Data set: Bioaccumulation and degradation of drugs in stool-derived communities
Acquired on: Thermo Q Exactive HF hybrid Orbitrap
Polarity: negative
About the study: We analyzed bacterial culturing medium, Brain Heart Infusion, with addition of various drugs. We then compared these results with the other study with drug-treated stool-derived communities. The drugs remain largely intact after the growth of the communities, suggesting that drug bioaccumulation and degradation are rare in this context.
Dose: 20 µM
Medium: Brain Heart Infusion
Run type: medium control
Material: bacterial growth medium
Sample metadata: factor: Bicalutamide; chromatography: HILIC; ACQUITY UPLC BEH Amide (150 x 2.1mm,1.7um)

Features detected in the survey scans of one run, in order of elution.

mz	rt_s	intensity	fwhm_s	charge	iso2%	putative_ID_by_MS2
231.932	20	5.9e6	2	-	-
91.003	20	3.6e6	5	1	1
115.920	20	1.8e6	3	-	-
190.928	21	4.6e6	10	1	-
257.035	21	2.4e6	1	1	15
112.985	21	8.6e6	2	1	1
217.017	21	1.8e6	2	-	-	C8H9O5S-
429.054	24	1.2e9	2	1	3
255.038	24	5.7e7	2	1	1	C11H6F3N2O2-
465.030	24	1.7e7	2	1	37
107.263	24	1.1e7	2	-	-
185.033	24	8.3e6	2	1	-
513.015	24	4.8e6	2	1	41
173.008	24	3.6e6	2	-	-
158.992	24	2.4e6	2	-	-
403.306	24	1.7e6	2	-	-
107.265	24	1.1e7	2	-	-
107.514	24	2.4e6	2	-	-
492.050	24	7.5e6	2	1	-
107.516	24	2.3e6	2	-	-
375.275	24	2.1e6	2	-	-
543.047	25	2.0e7	3	1	4
180.102	25	1.9e6	1	-	-
166.050	25	1.9e6	2	-	-
121.029	25	3.1e7	2	1	-
144.045	25	1.5e7	2	-	-	C9H6NO-
150.019	25	8.9e6	2	1	-
228.124	25	3.3e6	1	1	-	C11H18NO4-
242.140	25	3.2e6	2	-	-
588.987	25	1.7e6	1	-	-
150.055	25	1.7e6	2	-	-
204.066	25	1.6e6	1	-	-
112.985	26	2.6e7	2	-	-
189.076	26	1.7e7	2	-	-	C8H13O5-
187.007	26	1.5e7	2	-	-
158.924	26	1.5e7	2	-	-
195.113	26	7.1e6	2	-	-	C10H15N2O2-
188.986	26	3.5e6	2	-	-
91.003	26	3.4e6	3	-	-
136.040	26	3.0e6	2	-	-
126.904	26	2.9e6	1	-	-
146.938	26	2.9e6	10	-	-
154.980	26	2.7e6	2	-	-
68.995	26	2.7e6	2	-	-
203.002	26	2.4e6	1	-	-
122.024	26	2.3e6	2	-	-
160.920	26	2.1e6	1	-	-
126.952	27	9.7e6	1	-	-
82.953	27	3.6e6	2	-	-
128.035	27	2.8e6	42	-	-
61.987	27	2.6e6	2	-	-
193.090	28	4.9e6	3	1	5
231.932	28	3.7e6	13	-	-
84.950	28	1.8e6	3	-	-
242.140	28	2.2e6	2	1	-
228.124	29	5.3e6	2	1	-	C11H18NO4-
156.102	29	4.1e6	1	-	-	C8H14NO2-
137.024	29	2.6e6	3	-	-	C7H5O3-
253.062	29	2.0e6	2	1	-
255.129	29	1.8e6	3	1	-
214.108	29	1.7e6	2	1	-	C10H16NO4-
156.102	29	1.1e7	3	1	-	C8H14NO2-
130.087	29	3.3e6	10	-	-
101.024	29	1.9e6	3	-	-
200.093	30	4.1e7	3	1	1	C9H14NO4-
234.077	30	3.6e6	5	1	-	C12H12NO4-
299.161	30	1.9e6	3	1	-	C14H23N2O5-
131.071	30	3.2e6	1	-	-	C6H11O3-
200.129	31	1.1e7	3	1	-
112.985	32	1.5e7	5	-	-
126.952	32	1.2e7	2	-	-	CH3O3S2-
186.077	32	1.1e7	5	1	1	C8H12NO4-
140.035	32	9.1e6	2	1	-
307.073	32	4.0e6	2	1	-
142.087	32	3.6e6	5	1	-
234.113	32	3.0e6	5	1	-	C13H16NO3-
153.066	32	1.7e6	4	1	-
151.039	32	6.1e6	2	1	-
175.061	32	5.7e6	3	1	-	C7H11O5-
137.024	32	4.6e6	4	1	-
107.049	32	3.7e6	2	1	-
131.071	32	3.3e7	3	1	1	C6H11O3-
186.113	32	4.3e6	4	1	-	C9H16NO3-
428.186	32	3.1e6	3	1	-
82.953	33	9.2e6	2	-	-
84.950	33	3.8e6	3	-	-
129.019	33	2.6e6	2	1	-
167.046	33	2.3e6	3	1	-
382.199	33	1.6e6	6	-	-
145.050	34	6.6e6	3	1	-	C6H9O4-
210.077	34	2.1e6	3	1	-	C10H12NO4-
129.019	34	2.5e6	3	1	-
117.055	35	3.1e7	2	-	-	C5H9O3-
115.003	35	2.5e6	4	1	-
89.024	35	1.2e7	1	1	1
117.055	36	3.8e7	2	1	1	C5H9O3-
82.953	36	6.6e6	3	-	-
165.055	36	5.4e6	5	1	-	3-phenyllactic acid, C9H10O3 [M-H]-
218.049	36	2.0e6	7	1	5	C8H12NO4S-
218.085	36	1.7e6	6	1	7	C9H16NO3S-
89.024	36	2.3e7	2	1	1
129.055	36	5.8e6	2	-	-
259.109	36	4.6e6	6	1	-
161.045	36	3.0e6	6	1	-	C6H9O5-
305.114	36	1.7e6	6	-	-
172.097	37	1.5e7	5	1	1	C8H14NO3-
103.039	37	1.3e7	3	1	-	C4H7O3-
112.985	38	1.2e7	6	-	-
110.957	38	8.2e6	6	1	11
110.975	38	3.0e6	4	-	-
61.987	38	1.1e7	2	-	-
187.861	38	1.7e6	7	-	-
61.987	40	1.5e7	2	-	-
91.003	40	3.5e6	13	-	-
216.877	40	2.5e6	5	-	-
158.082	41	9.2e6	3	-	-
61.987	41	1.9e7	3	-	-
112.985	41	1.1e7	2	-	-
146.965	41	3.4e6	6	-	-
241.899	42	1.5e7	5	1	5
214.880	42	7.6e6	5	-	-
91.003	42	3.5e6	4	-	-
158.045	42	2.3e6	9	1	-	C6H8NO4-
230.103	42	1.8e6	5	1	-	C10H16NO5-
110.975	43	2.9e6	4	-	-
89.024	43	2.6e7	1	1	1
61.987	43	2.1e7	3	-	-
144.066	43	7.7e6	3	1	-	C6H10NO3-
112.985	44	1.7e7	3	-	-
158.082	44	1.5e7	3	1	1
129.055	44	9.3e6	4	-	-
130.050	44	5.2e6	2	1	-
206.082	44	4.6e6	4	1	-	N-acetylphenylalanine, C11H13NO3 [M-H]-
193.090	44	3.5e6	6	1	-
217.052	45	2.0e6	3	1	-
61.987	45	1.2e7	2	-	-
129.055	45	1.1e7	3	1	1
103.039	45	5.6e6	3	-	-	C4H7O3-
165.040	45	5.1e6	4	1	-
161.081	45	2.8e6	5	1	-	C7H13O4-
101.024	45	2.8e6	3	1	-
172.061	45	1.9e6	3	-	-
184.061	45	1.7e6	5	1	-
202.108	45	2.8e6	6	1	-	C9H16NO4-
247.063	45	2.3e6	3	1	-
131.034	47	1.8e7	2	1	1
227.013	47	3.5e6	4	1	5	C8H7N2O4S-
312.193	47	2.6e6	5	1	-
267.099	47	1.8e6	3	1	-	C12H15N2O5-
174.077	47	1.7e6	2	-	-	C7H12NO4-
230.013	48	6.9e6	2	1	4
82.953	48	2.1e6	4	-	-
192.066	48	1.0e7	5	1	-
178.050	48	3.6e6	4	1	-	C9H8NO3-
182.076	48	2.8e6	4	-	-
236.093	48	2.1e6	5	1	-
183.082	49	1.2e8	4	1	-
367.172	49	7.5e6	3	1	3
139.092	49	2.5e6	5	1	-
130.087	49	2.2e6	9	-	-	C6H12NO2-
196.061	49	1.8e6	4	1	-	C9H10NO4-
111.019	49	7.5e7	4	1	1
147.066	50	2.5e7	2	1	1	C6H11O4-
291.099	50	1.9e7	4	1	2
144.066	50	9.8e6	3	1	-	C6H10NO3-
169.991	50	5.5e6	5	1	5	C6H4NO3S-
126.001	50	3.8e6	8	1	5	C5H4NOS-
82.953	50	2.2e6	4	-	-
188.092	50	1.7e6	10	1	10
190.054	50	1.2e7	5	1	4	N-acetyl-dl-methionine, C7H13NO3S [M-H]-
164.986	50	2.6e6	8	1	6	C4H5O5S-
226.120	52	8.6e6	6	1	-	C10H16N3O3-
342.088	52	7.3e6	6	1	4
287.089	53	3.2e6	5	1	-
89.024	54	7.7e6	1	-	-
241.119	55	6.8e7	5	1	1	C11H17N2O4-
483.246	55	4.5e6	4	1	4	C22H35N4O8-
115.039	55	3.3e6	3	-	-
82.953	55	1.9e6	4	-	-
206.997	56	3.6e7	5	1	4	C6H7O6S-
147.066	56	3.0e7	2	-	-	C6H11O4-
112.985	56	1.5e7	6	-	-
209.012	56	9.1e6	13	1	5
281.124	56	4.7e6	6	1	-
191.073	56	4.7e6	3	1	-
240.135	56	4.4e6	7	1	-
136.991	56	3.7e6	5	-	-	C3H5O4S-
244.083	56	3.5e6	4	-	-
176.038	56	2.2e6	11	-	-
198.077	56	1.8e6	4	1	-
130.087	56	3.7e6	6	-	-
89.024	56	2.2e8	2	-	-
100.040	57	2.5e6	5	-	-	C4H6NO2-
325.150	57	1.8e6	3	1	-
89.023	57	4.1e8	2	1	1
147.066	57	3.6e7	2	1	1	C6H11O4-
73.029	57	2.0e6	2	-	-
218.103	58	3.6e7	3	1	2
189.057	58	3.1e7	4	1	1
90.027	58	1.4e7	4	-	-
188.061	58	8.1e6	4	1	24
187.041	58	5.7e6	5	1	6
144.029	58	5.4e6	5	1	-
243.968	58	5.3e6	4	-	-
437.214	58	2.2e6	3	1	-	C18H33N2O10-
89.024	58	3.8e8	3	1	1
147.066	58	3.4e7	4	1	1	C6H11O4-
336.130	58	3.5e6	4	1	-
117.018	59	3.2e8	2	1	-	C4H5O4-
116.035	59	3.6e6	4	1	-
99.008	60	1.0e7	3	-	-	C4H3O3-
130.087	60	7.6e6	5	-	-
117.018	61	5.9e8	4	1	1	C4H5O4-
73.029	61	1.8e7	3	1	-
291.120	61	2.7e6	5	1	-
288.965	61	2.0e6	5	-	-
99.008	61	1.2e7	4	1	-	C4H3O3-
73.029	62	1.5e7	3	1	-
118.022	62	2.4e7	3	1	-
173.093	62	4.0e6	8	-	-	C7H13N2O3-
257.028	62	2.8e6	5	-	-
130.087	62	7.8e6	5	1	-
275.104	62	3.2e6	5	-	-	C14H15N2O4-
122.024	64	6.1e6	6	1	-
73.029	64	7.7e6	2	-	-
133.050	64	2.0e6	5	-	-	C5H9O4-
225.088	65	6.6e7	5	1	1	C10H13N2O4-
112.985	65	1.2e7	8	-	-
451.184	65	4.1e6	3	1	-
328.188	65	3.2e6	10	1	-	C15H26N3O5-
485.172	65	2.2e6	4	1	-
238.021	66	1.8e6	9	-	-	C7H12NO4S2-
259.076	66	1.2e7	5	1	4	C10H15N2O4S-
453.200	67	2.3e6	4	1	-
227.104	68	3.3e7	6	1	1	C10H15N2O4-
112.985	68	9.9e6	2	-	-
89.024	68	3.8e7	7	-	-
212.056	69	2.2e6	4	1	-	C9H10NO5-
188.056	69	2.0e6	11	-	-	C7H10NO5-
103.003	69	1.9e6	2	-	-
103.003	70	1.8e6	6	1	-
112.985	72	8.6e6	2	-	-
291.099	72	2.6e6	6	1	-
112.985	75	8.6e6	4	-	-
274.120	75	3.9e6	9	1	-
130.050	76	1.0e7	2	-	-
145.061	77	2.2e6	4	1	-
102.055	77	2.1e6	2	-	-
204.087	77	2.3e6	8	1	-	C8H14NO5-
164.071	78	3.1e6	10	1	-	C9H10NO2-
207.077	78	2.6e6	7	1	-
340.188	78	2.0e6	18	-	-	C16H26N3O5-
420.114	78	1.7e6	11	1	98
130.050	79	2.5e7	6	1	1
88.040	79	3.5e6	7	1	-
133.050	79	1.4e7	3	-	-
80.916	81	3.5e6	10	-	-
78.918	81	2.9e6	11	-	-
295.094	82	2.9e6	9	1	-
253.093	82	1.7e6	8	1	-
112.985	82	1.0e7	6	-	-
133.050	83	4.5e7	3	-	-
116.071	83	4.8e6	7	1	-
249.088	83	2.8e6	9	1	-	C12H13N2O4-
258.098	83	2.7e6	9	1	-	C11H16NO6-
159.077	83	2.3e6	6	1	-
225.088	84	2.7e7	6	1	-	C10H13N2O4-
261.088	84	6.1e6	8	1	-
133.050	85	5.2e7	2	-	-
188.092	86	2.1e6	16	-	-	C8H14NO4-
133.050	86	5.7e7	3	1	1
161.045	86	2.4e6	16	1	-	C6H9O5-
156.066	87	3.0e7	8	-	-
210.088	87	6.8e6	8	1	2	C9H12N3O3-
256.094	87	1.9e6	8	1	-
157.069	88	2.2e6	7	1	-
197.056	90	2.9e6	5	1	-	C8H9N2O4-
184.061	90	2.0e6	7	1	-	C8H10NO4-
212.056	90	4.3e6	5	1	-	C9H10NO5-
112.985	91	1.4e7	5	-	-
89.024	91	4.2e6	5	-	-
168.033	91	2.1e6	8	1	-	C4H10NO4S-
228.055	91	2.9e6	8	-	-
134.046	93	4.1e6	1	-	-
91.003	94	3.9e6	10	-	-
87.008	95	6.4e6	11	1	-
194.997	97	6.5e6	6	1	4	C5H7O6S-
326.172	97	4.3e6	5	1	-	C15H24N3O5-
134.076	97	1.8e6	5	-	-
151.006	97	1.8e6	5	1	-
119.034	97	4.5e7	4	1	1
112.985	97	1.7e7	5	1	-
248.040	97	3.9e6	5	1	-
89.024	97	2.7e6	3	-	-
361.162	98	2.9e6	5	-	-
568.299	98	2.1e6	4	-	-
134.046	98	9.0e7	5	1	-
130.087	98	1.9e6	26	-	-
135.044	98	1.7e6	5	1	-
304.115	98	1.6e6	7	1	-
241.119	99	7.6e7	6	1	1	C11H17N2O4-
483.246	99	1.8e7	4	1	4
87.008	99	3.9e6	3	-	-
216.051	99	2.3e6	5	1	-	C8H10NO6-
375.177	99	1.9e6	10	-	-
355.113	99	3.8e6	7	1	3	C13H18F3N2O6-
363.105	100	6.7e6	4	1	3
89.024	100	2.3e6	4	1	-
331.079	100	3.1e6	5	-	-
485.189	100	1.8e7	4	1	5
245.060	100	2.9e6	5	1	4
184.072	100	1.8e6	4	1	-
116.034	101	2.1e6	2	1	22
289.068	101	5.4e7	4	1	2
111.019	101	1.8e6	3	-	-
243.062	102	7.2e7	4	1	1
279.039	102	7.5e6	5	1	31
377.120	102	7.0e6	4	1	-
306.058	102	4.9e6	4	1	-
489.130	102	2.1e6	3	1	-
357.055	102	1.4e7	4	1	2
119.034	102	2.8e6	3	-	-	C4H7O4-
360.105	102	1.8e6	3	1	-
135.030	102	3.7e7	4	1	-	Hypoxanthine, C5H4N4O [M-H]-
133.050	102	1.4e7	5	-	-
162.067	102	4.1e6	5	1	-
276.099	102	3.1e6	4	1	-	C13H14N3O4-
116.034	102	2.0e6	5	-	-
457.158	103	5.1e6	3	1	-
204.087	103	1.8e6	6	1	-	C8H14NO5-
134.046	103	1.6e7	4	-	-
443.142	103	6.5e6	3	1	-
455.142	103	3.6e6	3	1	-
300.099	103	3.1e6	3	1	-
508.216	104	1.8e6	5	1	-
312.095	104	1.1e8	5	1	2
112.985	104	1.3e7	4	-	-
213.088	104	1.2e7	4	1	1	C9H13N2O4-
128.035	104	2.4e6	36	-	-
191.019	104	1.8e6	32	1	-	Citric acid, C6H8O7 [M-H]-
380.083	105	6.1e6	5	1	2
266.090	105	4.7e6	5	1	-
112.051	105	2.5e6	2	1	-
206.997	105	1.9e6	5	1	-	C6H7O6S-
199.072	105	3.8e7	3	1	1
466.169	105	1.8e7	3	1	3
211.072	105	1.5e7	3	1	-	C9H11N2O4-
478.170	105	8.5e6	3	1	-
480.185	105	5.4e6	3	1	4
302.066	105	4.5e6	4	1	29
329.085	105	2.2e6	5	1	-
112.985	106	9.4e6	2	-	-
259.130	106	2.1e6	4	1	-
400.147	107	2.5e6	6	1	-
89.024	107	1.6e6	2	1	-
133.050	108	1.2e7	6	1	-
190.928	108	1.9e6	10	1	5
194.103	109	1.2e7	3	1	1
128.035	109	2.0e6	5	-	-
113.035	110	2.1e6	3	1	-
187.072	110	2.3e6	4	1	-	C7H11N2O4-
113.035	110	2.2e6	2	1	-
161.045	111	1.3e7	3	1	1	C6H9O5-
130.087	113	1.9e6	6	-	-
291.099	114	3.2e6	3	1	-	C14H15N2O5-
275.104	114	1.3e7	3	1	1
152.057	114	1.7e6	3	1	-
312.157	114	4.2e6	4	1	-	C14H22N3O5-
290.115	114	3.4e6	3	1	-	C14H16N3O4-
75.008	114	2.5e6	9	1	-
338.172	114	1.6e6	7	1	-
503.215	115	3.3e6	3	1	6
151.025	115	5.1e7	3	1	1
130.087	115	2.1e6	3	-	-
379.137	116	9.0e6	3	1	2
277.156	116	2.6e6	3	1	-
227.104	116	1.0e8	4	1	1	C10H15N2O4-
455.215	116	2.8e7	3	1	4	C20H31N4O8-
341.097	116	8.8e6	5	1	1
183.113	116	2.3e6	4	1	-	C9H15N2O2-
290.100	116	1.9e6	5	-	-
314.115	117	1.0e7	3	-	-
542.226	117	2.9e6	3	1	6
244.083	117	1.7e6	8	1	-	C10H14NO6-
407.167	118	2.3e6	4	1	6
112.985	118	1.1e7	7	-	-
374.209	119	1.9e6	6	1	-
249.136	119	1.9e7	2	1	1	C12H17N4O2-
91.003	119	4.0e6	29	-	-
293.049	119	3.8e6	6	1	-
179.056	119	3.4e6	6	-	-
295.141	119	3.4e6	2	1	-	C13H19N4O4-
342.240	119	3.1e6	3	1	3
494.262	120	1.2e7	3	1	5
215.033	121	2.1e6	6	-	-
128.035	121	1.6e6	3	-	-
185.045	122	6.3e6	4	1	1
243.171	122	4.4e7	3	1	1
315.120	122	1.7e7	6	1	2
423.235	122	3.8e6	3	1	5
